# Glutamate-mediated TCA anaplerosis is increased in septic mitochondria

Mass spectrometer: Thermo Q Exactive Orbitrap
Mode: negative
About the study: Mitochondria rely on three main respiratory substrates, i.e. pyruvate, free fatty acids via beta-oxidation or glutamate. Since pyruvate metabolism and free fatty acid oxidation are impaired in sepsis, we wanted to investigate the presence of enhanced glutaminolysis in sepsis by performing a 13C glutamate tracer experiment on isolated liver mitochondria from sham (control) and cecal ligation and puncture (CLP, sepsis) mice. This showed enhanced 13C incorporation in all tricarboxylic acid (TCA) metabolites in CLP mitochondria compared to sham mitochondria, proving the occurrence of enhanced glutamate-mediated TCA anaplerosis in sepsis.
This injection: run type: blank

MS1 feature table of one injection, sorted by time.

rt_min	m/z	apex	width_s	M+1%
24.19	87.009	1.5e6	27	-
24.19	209.266	1.5e6	5	-
24.19	211.041	1.4e6	7	-
24.19	269.089	5.5e6	55	-
24.19	168.140	4.0e6	13	-
24.19	343.261	3.7e6	47	-
24.21	283.240	1.6e6	50	19
24.21	513.429	1.4e6	23	-
24.22	208.135	3.8e6	50	-
24.22	366.264	2.8e6	42	24
24.23	282.172	1.2e7	9	14
24.23	240.161	1.1e7	11	-
24.23	266.177	6.9e6	38	17
24.23	216.161	5.7e6	40	12
24.23	124.041	4.2e6	2	-
24.23	238.182	1.6e6	112	-
24.24	211.148	4.2e6	30	-
24.24	261.135	4.0e6	13	15
24.24	254.141	3.4e6	26	-
24.24	152.072	1.9e6	53	-
24.25	141.017	1.2e7	55	-
24.25	103.040	5.3e6	105	-
24.25	212.155	4.5e6	51	-
24.25	209.265	1.5e6	24	-
24.25	211.041	1.4e6	6	-
24.28	210.145	8.9e6	18	-
24.28	228.133	3.3e6	13	-
24.28	224.166	2.9e6	9	16
24.28	252.088	1.8e6	6	-
24.28	212.166	1.4e6	55	-
24.28	286.267	1.3e6	46	-
24.29	159.093	5.1e6	5	10
24.29	221.083	5.1e6	13	14
24.30	203.083	1.6e6	5	-
24.31	293.115	3.0e6	6	-
24.31	157.087	1.9e6	18	-
24.33	287.151	3.6e6	6	15
24.33	286.977	1.4e6	6	-
24.35	300.182	1.5e6	20	22
24.35	153.129	1.5e6	11	-
24.36	218.149	1.2e6	22	-
24.37	229.145	3.5e6	11	19
24.37	270.136	3.2e6	7	15
24.37	144.103	1.9e6	46	-
24.37	169.087	1.3e6	14	-
24.38	210.145	9.7e6	10	-
24.38	245.140	6.1e6	11	14
24.38	237.112	5.8e6	6	12
24.38	199.135	4.7e6	35	-
24.38	124.041	4.4e6	10	6
24.38	211.148	4.4e6	21	12
24.38	197.119	3.2e6	6	11
24.39	220.098	2.4e6	29	-
24.39	213.114	2.9e6	17	14
24.40	217.145	9.9e6	17	-
24.40	346.188	3.5e6	9	24
24.41	172.098	1.6e6	34	-
24.42	222.114	2.3e6	13	-
24.43	210.146	8.9e6	12	-
24.43	169.124	5.1e6	31	12
24.43	124.041	3.3e6	10	-
24.43	211.041	1.4e6	9	-
24.43	224.057	1.2e6	4	-
24.44	87.045	1.2e7	29	-
24.44	292.193	4.3e6	34	19
24.44	210.157	3.5e6	26	-
24.44	399.251	1.5e6	6	26
24.44	272.151	1.5e6	8	-
24.47	284.188	3.5e6	15	16
24.47	241.145	2.2e6	21	-
24.49	241.165	4.1e6	13	-
24.49	274.167	1.9e6	10	-
24.50	242.133	2.7e6	3	-
24.52	242.133	3.1e6	7	-
24.52	485.325	1.8e6	6	28
24.53	231.125	1.6e6	12	-
24.54	453.298	3.0e6	9	26
24.54	452.216	1.5e6	10	-
24.55	324.144	8.7e6	9	16
24.55	485.288	7.0e6	5	22
24.55	507.270	6.1e6	6	27
24.55	243.138	2.5e6	8	-
24.55	152.145	1.8e6	9	-
24.55	543.367	1.3e6	8	26
24.56	198.151	6.9e6	8	11
24.56	114.093	4.1e6	9	6
24.56	572.240	1.7e6	9	27
24.58	242.146	2.6e6	5	-
24.60	185.130	1.8e6	71	-
24.61	270.172	2.6e6	8	15
24.61	292.154	1.6e6	48	25
24.61	415.319	1.2e6	35	-
24.62	311.198	2.2e6	6	20
24.63	241.157	1.5e7	7	13
24.63	223.146	9.5e6	8	12
24.63	227.177	4.0e6	46	-
24.63	312.182	3.9e6	7	19
24.63	124.041	3.2e6	9	-
24.63	173.119	2.7e6	14	14
24.63	328.177	2.4e6	43	17
24.64	244.156	1.4e7	10	12
24.64	311.082	2.2e6	11	-
24.64	209.266	1.6e6	11	-
24.64	211.041	1.6e6	15	-
24.64	351.266	1.2e6	19	28
24.66	228.161	1.2e7	32	13
24.66	141.092	9.6e6	52	-
24.66	73.030	6.8e6	3	-
24.66	210.160	1.4e6	6	-
24.66	223.096	1.2e6	48	-
24.67	179.072	1.3e6	5	-
24.68	240.125	2.5e6	7	14
24.68	194.119	1.2e6	8	-
24.69	238.109	6.2e6	6	12
24.70	308.149	1.2e7	23	-
24.70	468.309	1.4e6	17	33
24.70	556.245	1.2e6	7	29
24.71	227.143	3.3e6	4	-
24.71	436.221	2.9e6	17	19
24.72	298.203	1.4e7	10	19
24.72	271.156	2.6e6	6	15
24.72	277.112	1.6e6	6	-
24.72	193.091	1.2e6	10	-
24.73	182.155	1.2e7	3	-
24.73	438.307	2.4e6	16	-
24.73	287.151	1.4e6	7	-
24.74	311.123	1.2e6	16	-
24.75	724.412	6.5e6	14	-
24.75	272.188	2.8e6	9	15
24.75	528.375	1.7e6	12	-
24.75	201.093	1.6e6	6	-
24.75	425.340	1.2e6	7	-
24.76	521.325	2.1e6	13	-
24.76	542.383	1.5e6	9	-
24.76	973.540	1.3e6	13	51
24.77	182.155	1.5e7	2	-
24.77	247.098	1.5e6	6	-
24.78	227.130	1.4e7	6	15
24.78	128.108	1.0e7	3	9
24.78	527.372	5.1e6	13	-
24.78	227.143	5.0e6	6	-
24.78	527.391	1.8e6	16	-
24.79	126.129	8.2e6	13	9
24.79	183.139	6.5e6	6	11
24.79	229.156	3.1e6	9	11
24.79	456.309	2.8e6	8	29
24.79	249.111	1.6e6	5	-
24.79	322.164	1.6e6	17	24
24.79	493.330	1.5e6	17	-
24.79	566.456	1.5e6	26	42
24.80	230.987	4.2e6	6	-
24.80	225.158	1.8e6	8	-
24.80	306.136	1.4e6	5	-
24.81	182.155	1.6e7	7	12
24.81	128.108	1.1e7	7	9
24.81	297.183	7.3e6	8	19
24.81	294.983	2.0e6	6	-
24.81	524.372	1.6e6	15	-
24.82	270.172	2.3e6	13	19
24.82	313.214	2.1e6	33	21
24.83	523.341	1.8e6	15	39
24.83	255.070	1.6e6	5	-
24.83	310.167	1.4e6	10	-
24.84	264.161	7.2e6	7	17
24.84	226.153	3.5e6	11	14
24.84	574.388	3.5e6	21	-
24.84	284.188	3.2e6	9	-
24.84	511.341	3.0e6	14	31
24.84	725.416	2.6e6	13	-
24.84	241.145	2.4e6	6	18
24.84	540.367	2.0e6	13	-
24.84	201.114	1.5e6	7	-
24.84	226.159	1.2e6	4	-
24.84	229.153	1.2e6	10	-
24.85	437.304	8.9e6	17	-
24.85	526.388	5.9e6	17	-
24.85	197.155	3.8e6	5	11
24.85	225.159	1.2e6	7	-
24.86	250.182	2.8e6	5	21
24.86	252.198	2.2e6	5	24
24.87	284.151	5.3e6	6	20
24.87	249.033	4.1e6	5	13
24.89	87.045	1.1e7	6	-
24.89	381.241	9.6e6	5	24
24.89	467.314	2.4e6	9	26
24.89	575.391	1.3e6	15	-
24.91	843.618	3.5e6	9	51
24.91	309.152	1.7e6	23	-
24.92	312.183	6.6e6	6	19
24.92	210.146	5.9e6	6	-
24.92	259.175	3.4e6	6	-
24.92	260.151	2.0e6	7	-
24.92	489.296	1.9e6	9	25
24.94	245.140	4.9e6	10	-
24.94	143.072	1.8e6	7	-
24.94	538.351	1.4e6	7	30
24.95	142.124	8.9e6	9	9
24.95	210.145	6.0e6	11	-
24.95	211.148	2.9e6	10	13
24.95	531.307	1.9e6	5	35
24.96	237.162	1.9e6	8	-
24.96	210.159	1.6e6	6	-
24.96	200.130	1.1e7	7	9
24.96	210.156	5.2e6	13	12
24.96	85.066	2.6e6	6	-
24.97	181.124	1.6e6	11	-
24.98	258.135	3.2e6	7	13
24.99	311.198	3.5e6	8	21
24.99	222.114	3.0e6	6	14
24.99	243.124	2.8e6	10	15
24.99	210.157	2.0e6	16	-
24.99	269.089	1.8e6	14	-
25.00	101.025	4.8e6	7	-
25.00	288.183	4.5e6	65	15
25.00	127.077	2.0e6	11	-
25.02	292.123	1.6e6	5	-
25.03	209.068	1.5e6	15	-
25.03	343.225	1.4e6	11	-
25.03	423.324	1.3e6	9	27
25.05	294.172	2.9e6	9	21
25.06	353.282	1.3e7	21	22
25.06	252.125	2.1e6	6	15
25.06	136.077	2.1e6	6	-
25.07	236.130	2.5e6	6	15
25.07	192.140	1.6e6	8	-
25.08	212.130	3.5e6	17	12
25.09	251.177	1.2e6	14	-
25.10	200.166	1.2e7	20	-
25.10	230.987	2.9e6	9	-
25.10	160.957	1.9e6	6	-
25.10	185.119	1.8e6	14	-
25.10	223.146	1.7e6	16	-
25.11	268.156	5.3e6	9	16
25.11	259.156	1.5e6	18	-
25.11	204.947	1.2e6	6	-
25.12	213.114	1.6e6	6	-
25.12	167.072	1.4e6	5	-
25.13	314.198	8.5e6	6	18
25.13	373.272	1.4e6	28	22
25.14	284.188	8.3e6	6	17
25.14	222.151	3.9e6	6	14
25.14	201.150	2.6e6	10	10
25.14	213.150	2.1e6	14	16
25.14	155.145	1.4e6	5	-
25.14	236.090	1.3e6	3	-
25.16	318.100	4.7e6	5	12
25.16	237.097	1.6e6	5	-
25.16	495.183	1.2e6	3	-
25.17	159.067	3.8e6	5	9
25.17	79.957	3.5e6	5	-
25.17	115.077	2.2e6	5	-
25.18	328.177	8.2e6	6	17
25.19	256.156	3.4e6	13	-
25.20	280.984	5.4e6	5	-
25.20	344.980	1.7e6	5	-
25.21	244.156	6.8e6	6	11
25.21	266.177	5.4e6	35	-
25.21	300.255	5.0e6	27	-
25.21	210.114	4.5e6	6	11
25.21	174.973	2.3e6	7	-
25.21	358.261	1.6e6	18	-
25.21	176.970	1.5e6	6	-
25.21	201.170	1.3e6	19	-
25.21	225.162	1.2e6	21	-
25.21	238.146	1.2e6	17	-
25.22	278.141	4.2e6	6	15
25.22	187.134	1.8e6	17	-
25.24	297.191	2.4e6	26	-
25.26	227.130	1.2e7	9	13
25.26	183.140	5.1e6	10	12
25.26	357.240	4.0e6	7	19
25.27	278.177	1.6e6	17	-
25.28	87.045	1.3e7	23	-
25.29	184.135	4.0e6	7	9
25.30	145.087	4.2e6	7	7
25.30	522.357	3.6e6	7	29
25.32	326.198	4.7e6	6	17
25.32	254.141	3.2e6	13	14
25.32	330.193	1.9e6	10	20
25.32	111.082	1.5e6	8	-
25.32	173.082	1.3e6	7	-
25.33	284.188	9.2e6	6	15
25.33	325.214	5.1e6	6	20
25.33	525.356	4.7e6	7	32
25.33	172.098	3.6e6	14	9
25.33	167.145	2.3e6	7	-
25.33	225.150	2.0e6	9	18
25.33	221.083	1.5e6	6	-
25.33	257.177	1.3e6	6	-
25.34	296.188	1.4e7	25	-
25.34	182.155	2.3e6	9	-
25.34	311.149	2.1e6	7	16
25.34	324.180	2.0e6	6	-
25.34	507.344	1.6e6	5	-
25.34	264.159	1.4e6	5	-
25.35	131.072	2.5e6	5	-
25.35	470.325	1.3e6	6	-
25.35	326.162	1.2e6	7	-
25.36	138.093	1.3e7	3	-
25.36	473.325	2.8e6	5	28
25.36	486.357	1.4e6	5	-
25.37	539.383	3.7e6	5	30
25.37	487.352	2.9e6	4	26
25.37	325.175	1.8e6	5	-
25.38	139.096	1.9e6	7	-
25.38	543.414	1.7e6	6	29
25.38	241.109	1.7e6	6	-
25.38	393.202	1.5e6	7	-
25.39	301.167	3.6e6	6	18
25.40	237.162	1.6e6	9	-
25.40	312.196	1.2e6	6	-
25.41	254.177	5.1e6	7	14
25.41	267.209	5.0e6	7	14
25.41	607.409	3.5e6	7	39
25.41	259.156	2.7e6	8	15
25.41	496.196	2.0e6	4	26
25.41	542.383	1.9e6	5	29
25.41	623.404	1.6e6	5	46
25.41	134.004	1.3e6	3	-
25.42	548.227	3.8e6	5	27
25.42	135.007	1.6e6	5	-
25.42	216.133	1.3e6	21	-
25.43	238.109	4.5e6	5	12
25.43	334.020	2.5e6	6	15
25.43	598.445	1.9e6	6	37
25.43	597.413	1.6e6	4	38
25.43	551.227	1.6e6	3	-
25.43	380.206	1.5e6	6	-
25.43	600.259	1.4e6	5	29
25.43	527.023	1.3e6	4	-
25.43	342.266	1.3e6	10	-
25.43	552.259	1.3e6	5	31
25.44	170.119	1.0e7	6	9
25.44	594.414	4.5e6	7	34
25.44	286.167	4.5e6	5	16
25.44	276.161	1.4e6	7	-
25.45	241.157	1.9e6	6	-
25.45	293.138	1.4e6	7	-
25.47	173.119	1.3e7	10	8
25.47	215.129	1.1e7	23	-
25.47	527.372	1.9e6	13	35
25.47	213.114	1.5e6	12	-
25.48	425.340	1.5e6	33	-
25.49	312.183	9.6e6	5	16
25.49	196.135	5.3e6	6	11
25.49	272.188	2.6e6	9	17
25.49	318.100	1.6e6	5	-
25.50	347.235	1.2e7	20	22
25.50	213.150	8.3e6	7	10
25.51	250.182	4.7e6	8	15
25.53	576.404	1.7e6	6	42
25.53	284.151	1.4e6	5	-
25.54	528.404	2.9e6	7	30
25.54	457.330	1.5e6	6	-
25.55	524.372	1.2e7	7	27
25.55	227.072	1.7e6	27	-
25.55	479.312	1.5e6	5	-
25.56	209.095	8.8e6	8	9
25.56	310.164	5.5e6	7	13
25.56	184.171	1.0e7	9	11
25.56	459.345	1.8e6	8	-
25.56	397.272	1.7e6	5	27
25.57	268.156	9.6e6	6	15
25.57	214.182	5.3e6	26	-
25.57	330.230	3.6e6	44	-
25.57	308.188	2.5e6	6	14
25.57	228.167	1.5e6	5	-
25.57	269.140	1.4e6	6	-
25.57	264.198	1.3e6	7	-
25.57	294.245	1.3e6	37	-
25.59	129.056	1.3e6	7	-
25.60	258.172	1.5e7	5	14
25.60	251.127	4.3e6	5	12
25.60	598.445	1.6e6	7	33
25.61	193.088	5.8e6	18	11
25.61	315.230	4.9e6	17	-
25.61	199.135	4.8e6	8	11
25.61	594.414	2.5e6	7	-
25.61	283.240	2.2e6	47	18
25.61	243.161	1.8e6	7	-
25.61	597.414	1.7e6	5	37
25.61	181.124	1.7e6	7	-
25.61	220.102	1.5e6	7	-
25.61	255.161	1.4e6	5	-
25.61	172.135	1.3e6	7	-
25.61	165.129	1.3e6	45	-
25.62	140.108	2.7e6	47	-
25.63	223.096	2.4e6	17	-
25.63	380.207	1.5e6	6	-
25.64	209.155	1.2e7	5	14
25.64	166.088	3.7e6	27	-
25.65	212.166	3.3e6	58	-
25.66	270.245	1.9e6	55	-
25.66	302.177	1.5e6	10	-
25.67	171.103	8.9e6	9	10
25.67	401.267	5.6e6	7	21
25.67	144.111	2.0e6	55	-
25.67	221.167	1.8e6	27	-
25.68	99.045	2.4e6	6	-
25.68	268.229	1.8e6	31	19
